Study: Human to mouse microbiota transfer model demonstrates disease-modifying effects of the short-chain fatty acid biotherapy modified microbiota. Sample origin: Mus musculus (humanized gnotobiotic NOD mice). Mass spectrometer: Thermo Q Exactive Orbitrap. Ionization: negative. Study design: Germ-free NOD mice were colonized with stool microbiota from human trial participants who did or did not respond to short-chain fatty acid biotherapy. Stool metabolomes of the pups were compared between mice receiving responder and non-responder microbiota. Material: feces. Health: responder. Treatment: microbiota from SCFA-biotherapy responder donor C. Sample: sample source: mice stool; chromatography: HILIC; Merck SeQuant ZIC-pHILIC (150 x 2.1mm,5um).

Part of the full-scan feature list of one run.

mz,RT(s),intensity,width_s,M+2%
284.126,498,3.0e5,20,-
315.108,498,2.9e5,5,-
304.104,498,2.9e5,20,-
293.067,498,2.7e5,34,-
302.125,498,2.6e5,14,-
368.099,498,2.2e5,5,-
209.093,498,2.2e5,7,-
197.056,499,5.2e5,64,-
300.072,499,4.6e5,35,-
236.023,499,3.3e5,22,-
367.151,499,3.0e5,33,-
358.198,499,2.7e5,6,-
152.035,499,2.7e5,20,-
677.496,499,2.6e5,28,-
136.040,499,2.6e5,16,-
276.110,500,8.2e5,20,-
288.081,500,5.3e5,21,-
126.067,500,4.1e5,10,-
203.092,500,3.8e5,88,-
237.088,500,3.0e5,14,-
134.047,500,3.0e5,17,-
309.146,500,2.2e5,16,-
399.081,501,9.5e5,18,-
161.059,501,4.6e5,8,-
372.214,501,2.6e5,5,-
157.123,501,2.1e5,8,-
338.124,502,3.7e5,32,-
286.129,502,3.2e5,21,-
161.023,502,3.2e5,7,-
301.141,502,3.2e5,26,-
253.083,502,2.7e5,8,-
226.018,502,2.4e5,7,-
350.184,503,6.1e5,17,-
323.054,503,4.2e5,13,-
313.092,503,4.1e5,87,-
295.130,504,1.3e6,68,-
350.071,504,7.4e5,14,-
378.178,504,4.0e5,15,-
369.119,504,3.1e5,10,-
181.098,504,2.8e5,9,-
226.083,504,2.6e5,13,-
579.134,504,2.4e5,16,-
609.144,504,2.3e5,4,-
340.139,504,2.3e5,5,-
103.040,504,9.2e5,23,-
160.033,504,6.3e5,15,-
160.061,505,1.2e6,34,-
233.012,505,4.6e5,18,-
399.584,505,3.5e5,15,-
280.119,505,3.4e5,36,-
398.135,505,3.3e5,12,-
243.107,505,3.3e5,32,-
315.108,505,2.7e5,14,-
315.168,505,2.7e5,25,-
223.047,505,2.5e5,15,-
306.119,505,2.2e5,10,-
334.093,505,2.2e5,8,-
399.102,506,2.0e6,13,-
216.051,506,1.7e6,20,-
230.066,506,9.3e5,64,-
349.140,506,4.8e5,39,-
169.014,506,3.0e5,12,-
289.064,506,2.9e5,11,-
576.314,506,2.8e5,11,-
301.106,506,2.6e5,7,-
290.124,506,2.3e5,14,-
155.071,507,6.2e5,35,-
167.046,507,5.5e5,14,-
345.178,507,3.2e5,36,-
799.170,507,2.9e5,14,-
367.102,507,2.9e5,25,-
225.113,507,2.8e5,46,-
113.036,507,2.6e5,8,-
209.093,507,2.3e5,6,-
313.141,507,2.2e5,14,-
385.113,508,7.3e5,29,-
249.087,508,5.7e5,41,-
383.127,508,4.5e5,31,-
487.305,508,2.7e5,24,-
237.077,508,2.5e5,16,-
183.030,509,1.7e6,21,-
222.992,509,3.9e5,15,-
277.119,509,3.5e5,17,-
287.126,509,3.3e5,30,-
187.025,509,2.9e5,11,-
90.971,509,2.8e5,6,-
317.085,509,2.1e5,11,-
184.025,510,3.1e5,13,-
219.078,510,2.7e5,14,-
183.049,510,2.4e5,15,-
314.088,510,2.2e5,22,-
283.064,511,1.4e6,20,-
244.130,511,9.0e5,53,-
136.991,511,6.4e5,13,-
183.077,511,5.0e5,18,-
178.041,511,4.3e5,13,-
233.024,511,3.0e5,11,-
278.103,511,2.7e5,25,-
169.098,511,2.6e5,122,-
567.135,512,1.4e6,23,-
190.073,512,1.2e6,21,-
197.012,512,5.0e5,14,-
220.028,512,4.3e5,15,-
333.109,512,4.2e5,38,-
401.107,512,3.6e5,31,-
563.149,512,3.3e5,17,-
318.119,512,3.2e5,35,-
126.953,512,3.1e5,9,-
389.108,512,3.1e5,9,-
414.140,512,3.1e5,50,-
233.056,512,2.9e5,13,-
316.103,512,2.9e5,14,-
339.120,512,2.8e5,12,-
276.098,512,2.6e5,6,-
489.198,512,2.4e5,7,-
192.066,513,1.6e6,15,-
139.051,513,3.9e5,24,-
112.040,513,2.7e5,22,-
253.083,513,2.7e5,18,-
208.061,514,2.1e6,19,-
206.997,514,7.9e5,16,-
359.146,514,2.4e5,11,-
231.032,514,2.4e5,21,-
111.045,514,2.3e5,12,-
178.051,514,6.5e5,25,-
129.019,514,5.4e5,20,-
290.067,514,4.5e5,15,-
319.130,514,3.7e5,27,-
336.168,514,3.1e5,15,-
291.071,514,2.7e5,16,-
257.067,515,2.3e6,26,-
248.104,515,1.5e6,15,-
568.138,515,3.8e5,25,-
239.067,515,3.4e5,25,-
384.130,515,3.0e5,45,-
174.097,515,2.5e5,18,-
334.113,515,2.1e5,15,-
262.119,516,4.5e5,17,-
129.056,516,4.4e5,30,-
282.146,516,3.8e5,19,-
116.050,516,3.2e5,9,-
217.035,516,2.9e5,15,-
398.157,516,2.9e5,11,-
247.039,516,2.7e5,15,-
282.061,516,2.1e5,15,-
142.051,517,2.2e6,40,-
221.012,517,1.3e6,15,-
261.062,517,8.6e5,36,-
219.107,517,5.1e5,48,-
111.009,517,4.6e5,23,-
108.045,517,2.8e5,23,-
127.897,517,2.5e5,32,-
393.130,517,2.4e5,18,-
212.076,517,2.2e5,11,-
183.041,517,2.1e5,6,-
235.119,517,2.1e5,11,-
132.067,518,1.8e6,15,-
128.035,518,1.6e6,22,-
193.017,518,8.4e5,16,-
156.030,518,7.5e5,15,-
267.123,518,4.2e5,57,-
210.041,518,2.9e5,16,-
238.036,518,2.8e5,11,-
240.099,518,2.5e5,21,-
299.125,519,8.5e5,35,-
177.067,519,2.3e5,8,-
163.040,520,9.8e5,22,-
317.114,520,7.5e5,27,-
171.078,520,3.0e5,25,-
376.070,520,2.4e5,11,-
284.126,520,2.3e5,9,-
353.135,521,3.7e5,24,-
599.151,521,2.5e5,19,-
296.617,521,2.4e5,10,-
125.024,522,1.2e6,32,-
139.040,522,1.1e6,21,-
287.092,522,1.0e6,16,-
142.033,522,3.6e5,16,-
376.152,522,3.3e5,66,-
350.089,522,2.6e5,8,-
237.088,522,2.4e5,27,-
347.146,523,8.3e5,52,-
131.035,523,3.7e5,32,-
328.071,523,3.5e5,15,-
103.003,523,2.6e5,11,-
132.012,523,2.5e5,7,-
430.183,523,2.2e5,5,-
162.077,524,8.1e5,15,-
204.033,524,5.0e5,28,-
273.110,524,3.8e5,26,-
249.062,524,3.0e5,16,-
191.002,524,1.5e6,13,-
251.077,524,1.2e6,29,-
298.093,524,1.0e6,15,-
367.125,524,5.4e5,16,-
370.114,524,2.7e5,8,-
421.161,524,2.6e5,43,-
262.039,525,4.6e5,18,-
157.051,526,6.8e5,28,-
212.104,526,4.7e5,14,-
